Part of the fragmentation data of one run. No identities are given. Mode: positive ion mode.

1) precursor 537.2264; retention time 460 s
big peaks (above 25% of base peak): m/z 216.9806; 369.2044; 370.2136
mid-size peaks (5-25%): m/z 123.9915; 162.9700; 163.8171; 236.9880; 271.8497; 286.3218; 300.2374; 335.2544; 337.8322; 339.7628; 360.0771; 366.1413; 371.2106; 383.9394; 387.2301; 387.7276; 408.0565; 416.9412; 425.3878; 426.2626; 439.8805; 442.1458; 448.3950; 464.6602; 473.1633; 483.3568; 496.2493; 499.1086; 510.0528; 525.9381; 530.7141; 534.4998; 537.2189

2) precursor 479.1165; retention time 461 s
big peaks (above 25% of base peak): m/z 109.1047; 149.1349; 171.0717; 172.1129; 193.0198; 200.9357; 221.8923; 232.0747; 235.9933; 268.9468; 285.0267; 308.1098; 311.1461; 342.2546; 343.1315; 429.4779; 432.7715; 433.4093; 441.3260; 455.2739; 456.6891; 458.1790; 476.3164; 477.3155; 477.4460

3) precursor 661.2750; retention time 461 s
big peaks (above 25% of base peak): m/z 129.9861; 184.8840; 239.9662; 266.1114; 268.8881; 295.1552; 311.2058; 319.1095; 327.0728; 357.1336; 376.2335; 381.3077; 383.1443; 389.1555; 403.1343; 409.1830; 422.2902; 443.3016; 488.2920; 503.3372; 504.6106; 509.9314; 515.2621; 525.8423; 537.3794; 543.3885; 575.4797; 600.4147; 626.8539; 629.3929; 634.0551; 635.9760; 648.3779; 657.4505; 658.5941; 659.4832

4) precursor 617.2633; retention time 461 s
big peaks (above 25% of base peak): m/z 168.9376; 240.9592; 242.9563; 409.1486; 411.1360; 577.3265; 578.3413; 579.3271
mid-size peaks (5-25%): m/z 111.9945; 129.9021; 159.0807; 170.9397; 170.9701; 186.9531; 186.9736; 194.9241; 196.9439; 197.9255; 204.9589; 215.9733; 216.9874; 220.9931; 221.0837; 222.9490; 224.9655; 230.9987; 234.1958; 290.0621; 393.2297; 403.1518; 403.6660; 410.1415; 440.3105; 584.4772; 615.1609; 615.3878

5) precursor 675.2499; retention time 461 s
big peaks (above 25% of base peak): m/z 537.3931; 538.4051
mid-size peaks (5-25%): m/z 112.9570; 163.0284; 169.1870; 180.9406; 193.0889; 207.0929; 217.1038; 218.9964; 226.9520; 233.2222; 239.8059; 241.0867; 255.9666; 288.1366; 311.2936; 343.0430; 348.1935; 370.3080; 446.2945; 466.1071; 530.7141; 539.4005; 540.3956; 557.1611; 560.3225; 595.4993; 638.3774; 641.4435; 641.9376; 671.3735; 672.5137; 673.3036; 673.4534; 673.5102

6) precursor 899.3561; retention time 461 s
big peaks (above 25% of base peak): m/z 537.3901; 538.3912; 539.3961
mid-size peaks (5-25%): m/z 122.0665; 132.9917; 160.9614; 184.9408; 189.0449; 226.9550; 227.1499; 241.1485; 252.8746; 291.0120; 293.7890; 308.1098; 337.8724; 344.6521; 383.1131; 385.1526; 385.1851; 386.2415; 389.3008; 390.2477; 390.3027; 470.3664; 501.3388; 521.3746; 522.0747; 526.9702; 538.3110; 540.3909; 543.1426; 614.3250; 644.4260; 895.6201; 897.5867

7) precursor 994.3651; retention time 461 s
big peaks (above 25% of base peak): m/z 364.1637; 479.2674; 537.3879; 538.3986; 539.4094
mid-size peaks (5-25%): m/z 109.1026; 116.0472; 226.9490; 243.9443; 265.9491; 304.1262; 314.0421; 355.2630; 357.1524; 363.1693; 369.0720; 382.2877; 405.2230; 418.9512; 420.2436; 432.9578; 444.2408; 445.4161; 446.8875; 447.9020; 448.8208; 477.1124; 479.3445; 480.2876; 481.3112; 483.3306; 492.7263; 537.7985; 748.4709; 991.6882; 992.7226

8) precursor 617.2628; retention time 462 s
big peaks (above 25% of base peak): m/z 110.1111; 168.9376; 211.0874; 213.8755; 240.9622; 242.9614; 409.1473; 537.3930; 577.3383; 579.3253; 580.3325
mid-size peaks (5-25%): m/z 157.0813; 169.0188; 170.9285; 180.9514; 181.0290; 186.9482; 186.9681; 198.9460; 202.9750; 220.9832; 224.9506; 230.9936; 231.9323; 242.9848; 261.0482; 329.1104; 373.2054; 403.1544; 421.2751; 475.3002; 510.1787; 575.7099; 578.3440; 578.3799; 584.3907

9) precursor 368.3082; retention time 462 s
big peaks (above 25% of base peak): m/z 131.9815; 231.0027; 238.2797; 284.3082; 324.3197; 353.1691
mid-size peaks (5-25%): m/z 172.7915; 222.2275; 352.2347

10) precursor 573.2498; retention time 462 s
big peaks (above 25% of base peak): m/z 143.0133; 151.1395; 159.0857; 168.9282; 205.0844; 214.1409; 222.9521; 240.9597; 251.0833; 251.1338; 342.1958; 379.2818; 403.2343; 409.1450; 429.5233; 432.2459; 445.2818; 461.0079; 463.2280; 463.3184; 489.3702; 514.4042; 532.1457; 553.3484; 555.4009; 566.4686; 570.3311; 570.4261; 571.3487
mid-size peaks (5-25%): m/z 476.7679; 534.5634; 571.4248; 571.5200

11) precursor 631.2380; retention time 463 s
big peaks (above 25% of base peak): m/z 107.9684; 115.0929; 125.8779; 137.9255; 200.8567; 201.9300; 202.9608; 211.1048; 219.9489; 223.0918; 234.0893; 249.1098; 250.8847; 251.0959; 269.1134; 289.0461; 300.8827; 306.1218; 358.2667; 369.2021; 399.4545; 404.2421; 421.1336; 461.2216; 481.3419; 516.3380; 575.3464; 576.3548; 585.4246; 585.7483; 595.0526; 627.3909; 628.3798; 628.8938; 629.3910; 629.4252

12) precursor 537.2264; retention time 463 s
big peaks (above 25% of base peak): m/z 128.9557; 137.0620; 137.1063; 164.8607; 227.1290; 255.2253; 354.8730; 361.2943; 369.2035; 370.2087; 467.2638; 518.2302; 524.1278; 530.3887; 535.3240
mid-size peaks (5-25%): m/z 133.0606; 143.0110; 161.0347; 256.7825; 281.2058; 322.7929; 335.8962; 354.9668; 369.8831; 385.1729; 432.8254; 475.2959; 510.6014; 529.4907; 530.8702

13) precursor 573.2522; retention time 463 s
big peaks (above 25% of base peak): m/z 123.1044; 167.8358; 168.9334; 177.1066; 225.0372; 226.9491; 255.9699; 265.0671; 277.0295; 278.2499; 295.9593; 320.8648; 327.3357; 342.3725; 354.0936; 363.3742; 371.1703; 375.1920; 409.1429; 434.2593; 435.6706; 460.3031; 463.3118; 464.2786; 475.1093; 491.2344; 515.3165; 552.5153; 568.6830; 568.7779; 570.3549; 571.4036; 571.4182

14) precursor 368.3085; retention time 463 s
big peaks (above 25% of base peak): m/z 111.1219; 155.0326; 169.9827; 218.8728; 289.9944; 292.1233; 301.0796; 310.1219; 312.1722; 325.3582; 337.1522; 349.2058

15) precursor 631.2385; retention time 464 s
big peaks (above 25% of base peak): m/z 131.0844; 136.0921; 178.1166; 185.8921; 187.0716; 197.9675; 201.9385; 205.0758; 209.0883; 215.0647; 227.0420; 227.1020; 228.7907; 237.7761; 250.0091; 251.1038; 269.1068; 275.0884; 302.1511; 311.0620; 334.0749; 431.6503; 436.7555; 460.2626; 481.1847; 501.9764; 520.2983; 554.3461; 558.4774; 562.3834; 575.3710; 587.3293; 600.3710; 618.8967; 628.3948; 628.9147

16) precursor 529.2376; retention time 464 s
big peaks (above 25% of base peak): m/z 104.9988; 105.0396; 133.0905; 143.0143; 175.9561; 185.0816; 209.0595; 215.1873; 219.1143; 221.0808; 225.0700; 231.0662; 251.1370; 276.9136; 283.2521; 339.6528; 353.2664; 414.0042; 415.1713; 415.3782; 429.2800; 429.3254; 463.2628; 482.3686; 486.2799; 499.3712; 525.8287; 526.3172; 526.5318; 527.3511
mid-size peaks (5-25%): m/z 143.0776; 227.1800; 292.7291; 395.4391; 526.8013

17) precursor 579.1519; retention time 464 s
big peaks (above 25% of base peak): m/z 140.9619; 170.9379; 186.9492; 188.9464; 198.0768; 199.1482; 240.9563; 242.9592; 316.2682; 409.1464; 410.1481; 411.1416; 412.1516; 476.3291; 572.3054; 576.4395; 577.3482
mid-size peaks (5-25%): m/z 151.9848; 187.0907; 187.1996; 243.2641; 284.9630; 371.1703; 413.1300; 494.8707; 516.3425; 538.4081; 571.1775; 573.0579; 576.3950; 576.8853; 577.4036

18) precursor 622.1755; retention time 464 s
big peaks (above 25% of base peak): m/z 168.9425; 170.9330; 218.9845; 225.9577; 240.9580; 242.9535; 411.1443; 578.3364; 579.3292; 620.4240
mid-size peaks (5-25%): m/z 162.9366; 165.9845; 166.9500; 180.0423; 185.0491; 186.9507; 222.9491; 231.0390; 240.9940; 241.9543; 243.9599; 248.0022; 270.1624; 275.1181; 311.2784; 331.1022; 338.3629; 351.9770; 365.1976; 383.1989; 389.2655; 410.1428; 539.3737; 554.4445; 585.8736; 597.3854

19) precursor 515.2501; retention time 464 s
big peaks (above 25% of base peak): m/z 115.0211; 143.0161
mid-size peaks (5-25%): m/z 105.0012; 133.0303
small peaks (below 5%): m/z 106.0049; 112.9105; 114.9862; 116.0238; 118.0194; 126.0544; 140.9903; 144.9741; 161.0279; 175.1172; 254.2565; 260.1037; 293.7141; 323.2901

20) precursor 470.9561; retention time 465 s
big peaks (above 25% of base peak): m/z 116.0535; 172.1166
mid-size peaks (5-25%): m/z 106.8772; 117.0572; 119.9734; 121.0943; 123.0779; 128.1454; 152.9580; 157.0714; 169.8815; 171.1472; 173.1190; 174.1147; 180.0393; 208.0780; 210.0968; 251.0518; 268.0273; 286.0290; 315.1436; 385.1885; 397.1666; 469.3053; 469.3799
small peaks (below 5%): m/z 96.9878; 185.1737; 192.0616; 218.0051; 285.0335; 287.0379; 289.1747; 396.1518; 468.3228

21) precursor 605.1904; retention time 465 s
big peaks (above 25% of base peak): m/z 537.3934; 538.3981
mid-size peaks (5-25%): m/z 129.9861; 162.9472; 165.9947; 178.9979; 181.9729; 182.9730; 190.9736; 194.9964; 200.9809; 201.1304; 229.0075; 250.0752; 250.1350; 282.2882; 313.1047; 333.0571; 342.7704; 369.1998; 369.2251; 462.1326; 467.2896; 469.0165; 485.1220; 508.0771; 536.8483; 539.3966; 540.4009; 562.1757; 569.8702; 602.4642; 602.4804; 603.3221; 603.4066; 603.4546

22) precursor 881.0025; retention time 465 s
big peaks (above 25% of base peak): m/z 172.1151; 471.1050; 473.1012
mid-size peaks (5-25%): m/z 116.0532; 128.1448; 173.1177; 268.0245; 286.0364; 288.0327; 472.1049; 474.1035; 475.0987
small peaks (below 5%): m/z 174.1106; 397.1551; 476.0948

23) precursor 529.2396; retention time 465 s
big peaks (above 25% of base peak): m/z 107.0563; 110.0882; 115.0203; 136.0801; 140.0725; 140.1455; 142.9776; 143.0150; 143.0610; 161.0574; 161.0877; 174.1572; 202.1082; 203.8407; 215.1318; 225.0760; 227.0720; 245.0180; 267.1742; 274.9102; 281.8971; 283.2555; 291.7697; 329.2397; 339.1688; 342.2584; 473.4016; 493.2789; 513.3215; 526.2990; 527.3771

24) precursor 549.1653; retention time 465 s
big peaks (above 25% of base peak): m/z 115.9614; 133.0698; 135.0493; 137.0620; 161.0577; 179.0701; 189.0533; 193.0116; 207.0500; 207.0704; 208.0679; 209.0513; 223.1839; 225.0780; 227.0300; 293.1447; 295.3057; 351.0143; 377.1912; 432.3411; 433.2446; 435.2843; 488.3977; 489.3118
mid-size peaks (5-25%): m/z 157.0863; 162.0693; 194.0499; 195.1688; 233.9371; 298.3479; 394.4187; 425.2689; 437.2162; 464.7204; 547.3719; 547.4346

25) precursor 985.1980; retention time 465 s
big peaks (above 25% of base peak): m/z 172.1142; 471.1040; 472.1094; 473.1026
mid-size peaks (5-25%): m/z 116.0527; 173.1140; 268.0251; 284.8555; 286.0335; 474.1094
small peaks (below 5%): m/z 128.1451; 265.9525; 269.0243; 270.0261; 388.1511; 395.1484; 475.0934

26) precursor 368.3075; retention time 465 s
big peaks (above 25% of base peak): m/z 147.1171; 153.1599; 184.8890; 185.1141; 221.2170; 228.1740; 232.0930; 280.3121; 324.3263; 325.3331; 350.0716
mid-size peaks (5-25%): m/z 198.2140; 204.7824

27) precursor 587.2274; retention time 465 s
big peaks (above 25% of base peak): m/z 120.9192; 129.9929; 140.9998; 158.9603; 177.0081; 177.1219; 230.1354; 251.1244; 283.2689; 284.9966; 298.3472; 345.2473; 388.3158; 395.0395; 419.2243; 431.1790; 445.2483; 519.3907; 520.2801; 541.3949; 541.7892; 553.1190; 556.1657; 556.8419; 562.3975; 584.3668; 584.8850; 585.1897; 585.3719

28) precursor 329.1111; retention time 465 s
big peaks (above 25% of base peak): m/z 102.9170; 116.9230; 118.9240; 120.9323; 128.9828; 134.9387; 135.9459; 136.9339; 137.9372; 144.9358; 157.0140; 158.9778; 162.9355; 164.9297; 166.9629; 172.9500; 180.9468; 182.9390; 192.9646; 194.9252; 206.9841; 208.9790; 216.9748; 221.0838; 222.0852; 223.0056; 230.9954; 233.0005; 234.9885; 245.0187; 252.9601; 259.0455; 301.1555; 326.3930; 327.1773
mid-size peaks (5-25%): m/z 327.0873

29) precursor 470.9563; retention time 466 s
big peaks (above 25% of base peak): m/z 116.0524; 172.1151
mid-size peaks (5-25%): m/z 101.8694; 117.0564; 173.1198; 174.1104; 268.0223; 287.0427
small peaks (below 5%): m/z 99.1122; 100.9275; 108.0904; 115.8520; 115.9763; 118.0668; 128.1411; 155.0424; 156.0874; 169.8035; 171.9995; 173.2180; 176.1060; 180.0447; 182.9025; 184.8902; 188.0499; 192.9864; 204.0536; 204.0944; 205.0813; 206.0829; 218.0665; 220.0726; 241.9696; 254.0499; 286.0400; 469.3909

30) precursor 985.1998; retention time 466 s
big peaks (above 25% of base peak): m/z 116.0539; 172.1154; 471.1020; 472.1052; 473.1020
mid-size peaks (5-25%): m/z 128.1425; 173.1174; 268.0218; 286.0361; 288.0319; 474.1074
small peaks (below 5%): m/z 129.1455; 151.1882; 153.0046; 163.7941; 195.0990; 210.0763; 282.1407; 452.9747; 475.1026; 476.1070; 537.3913; 538.3893; 981.7281

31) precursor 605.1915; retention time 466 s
big peaks (above 25% of base peak): m/z 537.3923; 538.4033; 539.3930; 540.3889
mid-size peaks (5-25%): m/z 167.9877; 179.0047; 194.0108; 194.9850; 196.1875; 196.9772; 206.0258; 207.2044; 211.0005; 213.0000; 229.9932; 265.9521; 266.9982; 276.9132; 281.2989; 326.3098; 336.8229; 337.2468; 354.2992; 355.0863; 361.3242; 369.2131; 424.2921; 473.9251; 475.2822; 481.2932; 519.3855; 541.4060; 542.7062; 603.3145; 603.4236; 603.4856

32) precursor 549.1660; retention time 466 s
big peaks (above 25% of base peak): m/z 133.0613; 134.0679; 139.0730; 151.0708; 167.0655; 179.0702; 181.0791; 183.0682; 184.0350; 184.8834; 185.0758; 189.0584; 197.0736; 207.0685; 208.0734; 209.0482; 225.0761; 226.0711; 242.9566; 243.0869; 264.2702; 281.1491; 293.1682; 298.3480; 323.1609; 376.2640; 377.1993; 377.2375; 379.2038; 433.2597; 437.2046; 438.2244; 439.2291; 489.3214; 490.3094; 547.3630

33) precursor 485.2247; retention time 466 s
big peaks (above 25% of base peak): m/z 157.1285; 208.1739; 235.9135; 264.1085; 311.2055; 329.1599; 352.2978; 357.6939; 441.2377; 477.8326; 479.1518; 483.4658
mid-size peaks (5-25%): m/z 158.1030; 472.0725

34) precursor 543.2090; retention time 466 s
big peaks (above 25% of base peak): m/z 115.0181; 121.0854; 151.1809; 154.0502; 162.9320; 163.0740; 174.0756; 180.9400; 181.0261; 193.0556; 195.9311; 209.0593; 216.9745; 221.1101; 222.9996; 233.0134; 234.9516; 235.0096; 275.0352; 342.1478; 355.0751; 374.4440; 418.1605; 421.1412; 493.2738; 526.2709; 540.3997; 541.3092; 541.6079
mid-size peaks (5-25%): m/z 127.0102; 182.9458; 184.8784; 185.8810; 331.1060; 373.2357; 540.4598

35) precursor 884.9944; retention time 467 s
big peaks (above 25% of base peak): m/z 172.1155; 471.1041; 473.1010; 474.1036
mid-size peaks (5-25%): m/z 116.0531; 173.1179; 472.1086; 475.1009; 476.1020
small peaks (below 5%): m/z 174.1125; 270.0192; 286.0367; 288.0298; 395.1658; 537.3922

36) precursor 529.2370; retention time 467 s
big peaks (above 25% of base peak): m/z 105.0129; 124.0445; 139.0801; 140.0064; 143.0168; 147.0397; 149.0569; 166.9369; 172.0647; 175.0301; 179.9993; 193.0583; 235.1652; 277.0888; 283.2569; 347.1689; 351.9878; 482.3906; 525.8555; 525.9741; 527.2621; 527.3124; 527.4056; 527.6323
mid-size peaks (5-25%): m/z 143.0869; 216.9599; 285.2684

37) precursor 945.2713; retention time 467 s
big peaks (above 25% of base peak): m/z 537.3900; 538.3935
mid-size peaks (5-25%): m/z 129.9860; 132.8470; 154.1960; 158.9609; 168.1348; 172.1106; 184.8883; 226.9521; 227.0806; 258.8210; 263.1164; 280.8185; 320.8716; 337.1152; 362.9258; 364.3419; 369.2093; 392.1644; 405.9120; 414.2791; 415.2965; 429.2589; 431.1691; 432.1589; 433.1935; 434.1633; 495.2694; 539.3717; 539.4701; 604.0822; 676.4362; 776.5084; 800.3368; 937.6775

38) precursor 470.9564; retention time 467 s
big peaks (above 25% of base peak): m/z 116.0521; 172.1149
mid-size peaks (5-25%): m/z 118.0482; 128.1461; 149.1225; 163.9775; 173.1146; 208.0736; 266.0206; 286.0392; 288.0326
small peaks (below 5%): m/z 104.9558; 106.0987; 129.9905; 143.8259; 146.9359; 150.8556; 163.1451; 167.0681; 171.9498; 174.1066; 174.1307; 204.0837; 210.0677; 218.0665; 220.0696; 226.7719; 244.9741; 254.0403; 259.1128; 267.0177; 285.6988; 289.0288; 408.2611

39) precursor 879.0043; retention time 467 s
big peaks (above 25% of base peak): m/z 172.1147; 471.1028; 473.1004
mid-size peaks (5-25%): m/z 116.0518; 268.0221; 472.1036; 474.1045; 475.0993
small peaks (below 5%): m/z 128.1433; 173.1169; 174.1102; 286.0329

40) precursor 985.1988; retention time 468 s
big peaks (above 25% of base peak): m/z 116.0519; 172.1143; 471.1037; 472.1034; 473.0996
mid-size peaks (5-25%): m/z 173.1152; 174.1117; 268.0253; 286.0325; 288.0325; 470.3011; 474.1021; 475.0992; 537.4092
small peaks (below 5%): m/z 117.0483; 128.1418; 155.9059; 156.9863; 172.0725; 194.7683; 213.8024; 265.9586; 290.2313; 299.1173; 310.9738; 326.1085; 327.2956; 339.6520; 351.8011; 410.8066; 417.7987; 454.4626; 469.4599; 507.1539; 849.5552; 971.8068

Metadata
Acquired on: maXis
Study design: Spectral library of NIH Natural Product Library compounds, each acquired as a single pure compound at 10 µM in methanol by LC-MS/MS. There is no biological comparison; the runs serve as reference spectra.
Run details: method: Bruker maXis qTOF, positive ESI, C18 reversed phase LC-MS/MS; run type: standard; material: natural product library compound MLS001158477
Data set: NIH Natural Products Library
MassIVE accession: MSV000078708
